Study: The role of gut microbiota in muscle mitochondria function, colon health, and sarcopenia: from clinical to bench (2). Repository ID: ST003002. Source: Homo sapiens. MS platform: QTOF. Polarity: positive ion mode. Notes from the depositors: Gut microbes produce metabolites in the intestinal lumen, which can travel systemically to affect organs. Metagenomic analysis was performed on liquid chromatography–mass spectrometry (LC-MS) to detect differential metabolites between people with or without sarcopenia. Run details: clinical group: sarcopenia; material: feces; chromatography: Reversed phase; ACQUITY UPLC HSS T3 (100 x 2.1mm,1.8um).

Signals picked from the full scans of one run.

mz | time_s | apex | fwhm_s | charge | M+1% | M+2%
240.168 | 105 | 3.4e2 | 3 | - | - | -
81.070 | 105 | 3.4e2 | 12 | - | - | -
235.143 | 106 | 4.6e2 | 4 | - | - | -
254.140 | 106 | 4.2e2 | 3 | - | - | -
262.981 | 106 | 2.7e2 | 7 | - | - | -
362.159 | 106 | 6.5e2 | 9 | - | - | -
329.206 | 106 | 2.7e2 | 2 | - | - | -
69.070 | 107 | 8.4e2 | 7 | - | - | -
282.192 | 107 | 2.5e2 | 3 | - | - | -
114.091 | 107 | 1.7e3 | 4 | - | - | -
210.050 | 108 | 8.0e2 | 3 | - | - | -
88.076 | 108 | 7.4e2 | 6 | - | - | -
343.186 | 108 | 5.6e2 | 13 | - | - | -
243.170 | 108 | 5.6e2 | 5 | - | - | -
271.133 | 108 | 3.3e2 | 3 | - | - | -
295.129 | 108 | 3.1e2 | 6 | - | - | -
149.060 | 109 | 1.3e3 | 4 | - | - | -
91.055 | 109 | 1.3e3 | 4 | - | - | -
204.033 | 109 | 1.1e3 | 4 | - | - | -
175.008 | 109 | 1.1e3 | 3 | - | - | -
93.070 | 109 | 9.4e2 | 3 | - | - | -
339.040 | 109 | 9.0e2 | 4 | - | - | -
267.029 | 109 | 7.7e2 | 4 | - | - | -
105.045 | 109 | 5.1e2 | 2 | - | - | -
280.027 | 109 | 4.7e2 | 3 | - | - | -
248.077 | 109 | 4.4e2 | 2 | - | - | -
286.036 | 109 | 4.0e2 | 3 | - | - | -
188.068 | 109 | 3.4e2 | 3 | - | - | -
324.145 | 109 | 2.8e2 | 14 | - | - | -
79.055 | 109 | 1.1e3 | 4 | - | - | -
275.159 | 110 | 1.4e3 | 5 | - | - | -
240.145 | 110 | 7.3e2 | 5 | - | - | -
371.180 | 110 | 3.5e2 | 2 | - | - | -
271.165 | 110 | 2.8e2 | 2 | - | - | -
198.113 | 110 | 5.4e2 | 5 | - | - | -
170.129 | 110 | 3.8e2 | 5 | - | - | -
143.070 | 110 | 3.2e2 | 3 | - | - | -
253.154 | 111 | 1.2e3 | 6 | - | - | -
228.123 | 111 | 6.8e2 | 2 | - | - | -
258.144 | 111 | 4.5e2 | 6 | - | - | -
